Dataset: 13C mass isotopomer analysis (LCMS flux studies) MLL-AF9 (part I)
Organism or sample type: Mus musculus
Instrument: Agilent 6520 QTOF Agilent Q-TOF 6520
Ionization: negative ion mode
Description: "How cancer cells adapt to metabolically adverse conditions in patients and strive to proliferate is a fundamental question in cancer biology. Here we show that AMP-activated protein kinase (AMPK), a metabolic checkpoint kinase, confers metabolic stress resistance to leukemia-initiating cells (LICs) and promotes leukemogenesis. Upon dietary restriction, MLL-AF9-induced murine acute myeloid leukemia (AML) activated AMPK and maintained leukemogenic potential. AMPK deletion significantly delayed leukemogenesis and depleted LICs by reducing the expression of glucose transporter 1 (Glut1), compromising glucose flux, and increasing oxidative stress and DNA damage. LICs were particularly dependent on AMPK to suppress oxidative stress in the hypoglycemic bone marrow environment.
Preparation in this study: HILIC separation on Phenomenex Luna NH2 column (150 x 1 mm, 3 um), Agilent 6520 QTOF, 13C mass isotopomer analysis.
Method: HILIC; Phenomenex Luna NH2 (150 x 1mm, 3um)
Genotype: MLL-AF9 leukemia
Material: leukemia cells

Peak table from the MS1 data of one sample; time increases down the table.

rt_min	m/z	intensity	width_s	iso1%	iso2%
26.54	781.388	1.4e3	22	-	-
26.54	550.121	1.3e3	6	-	-
26.55	293.175	5.0e3	7	20	-
26.55	160.841	2.7e3	28	-	-
26.55	837.421	2.6e3	9	59	76
26.55	729.351	1.6e3	39	41	-
26.55	783.380	1.6e3	14	-	-
26.55	646.309	1.5e3	16	-	-
26.55	474.226	1.4e3	21	-	-
26.55	859.398	1.3e3	26	-	-
26.55	893.410	1.2e3	6	-	-
26.57	857.413	1.8e3	24	-	-
26.57	171.137	1.7e3	23	-	-
26.57	789.359	1.4e3	11	-	-
26.57	871.419	1.4e3	14	-	-
26.57	458.217	1.3e3	14	-	-
26.57	768.368	1.3e3	21	-	-
26.57	329.148	1.3e3	6	-	-
26.59	292.893	2.2e3	9	-	-
26.59	679.336	2.0e3	48	-	-
26.59	676.327	2.0e3	29	-	-
26.59	530.291	1.6e3	35	-	-
26.59	678.329	1.6e3	22	-	-
26.59	477.259	1.5e3	25	-	-
26.60	711.337	1.9e3	38	-	-
26.60	690.347	1.9e3	24	-	-
26.60	675.338	1.8e3	29	-	-
26.60	947.436	1.6e3	21	78	97
26.60	831.373	1.4e3	14	76	79
26.60	861.390	1.3e3	31	-	-
26.62	753.375	3.0e3	36	50	78
26.62	837.426	3.0e3	14	-	-
26.62	698.337	1.5e3	29	-	-
26.62	771.368	1.5e3	31	-	-
26.62	891.407	1.4e3	23	68	82
26.62	504.263	1.3e3	9	-	-
26.62	474.235	1.3e3	8	-	-
26.64	661.370	3.0e3	44	-	-
26.64	965.434	1.3e3	18	-	-
26.64	871.429	1.3e3	17	-	-
26.64	317.095	1.3e3	12	-	-
26.65	472.247	2.7e3	68	-	-
26.65	699.344	2.0e3	40	-	-
26.65	873.413	2.0e3	19	-	-
26.65	976.308	1.5e3	6	-	-
26.65	930.436	1.5e3	22	-	-
26.65	789.352	1.4e3	21	-	-
26.65	757.367	1.2e3	32	-	-
26.67	197.806	2.9e3	49	-	-
26.67	315.253	2.6e3	7	-	-
26.67	351.229	2.1e3	6	-	-
26.67	677.334	1.9e3	41	-	-
26.67	487.645	1.4e3	7	-	-
26.67	680.328	1.3e3	12	-	-
26.67	500.269	1.3e3	15	-	-
26.67	490.274	1.3e3	10	-	-
26.69	529.286	3.4e3	57	-	-
26.69	1002.327	3.2e3	7	47	-
26.69	500.654	2.7e3	7	63	-
26.69	931.428	2.0e3	22	-	-
26.69	516.278	1.5e3	21	-	-
26.70	847.391	1.4e3	37	-	-
26.72	236.176	5.1e3	10	17	-
26.72	273.153	4.6e3	9	-	-
26.72	488.271	2.3e3	25	-	-
26.72	513.662	2.2e3	7	-	-
26.72	380.975	2.2e3	6	-	-
26.72	525.663	2.1e3	9	-	-
26.72	1052.342	1.8e3	8	66	50
26.72	199.803	1.7e3	39	-	-
26.72	274.146	1.6e3	9	-	-
26.72	121.037	1.4e3	7	-	-
26.74	689.348	3.2e3	34	-	-
26.74	1028.343	2.6e3	8	-	-
26.75	501.664	5.4e3	7	52	-
26.75	1004.338	5.4e3	8	48	-
26.75	501.264	3.5e3	57	-	-
26.75	195.810	2.2e3	50	-	-
26.75	929.432	2.1e3	21	-	-
26.75	499.278	2.1e3	45	-	-
26.75	527.276	1.9e3	56	-	-
26.75	635.354	1.7e3	28	-	-
26.75	873.406	1.6e3	25	-	-
26.75	811.408	1.6e3	42	-	-
26.75	932.431	1.4e3	21	-	-
26.77	470.253	4.7e3	98	-	-
26.77	489.273	3.5e3	53	-	-
26.77	531.282	2.1e3	53	-	-
26.77	646.312	1.3e3	8	-	-
26.79	503.272	4.4e3	55	-	-
26.79	505.270	2.2e3	56	-	-
26.79	460.228	2.1e3	46	-	-
26.79	875.402	1.8e3	33	-	-
26.79	429.005	1.7e3	11	-	-
26.79	494.967	1.6e3	7	-	-
26.80	446.231	1.5e3	23	-	-
26.80	474.230	1.4e3	27	-	-
26.80	477.258	1.3e3	30	-	-
26.80	509.151	1.3e3	11	-	-
26.82	487.280	5.4e3	52	-	-
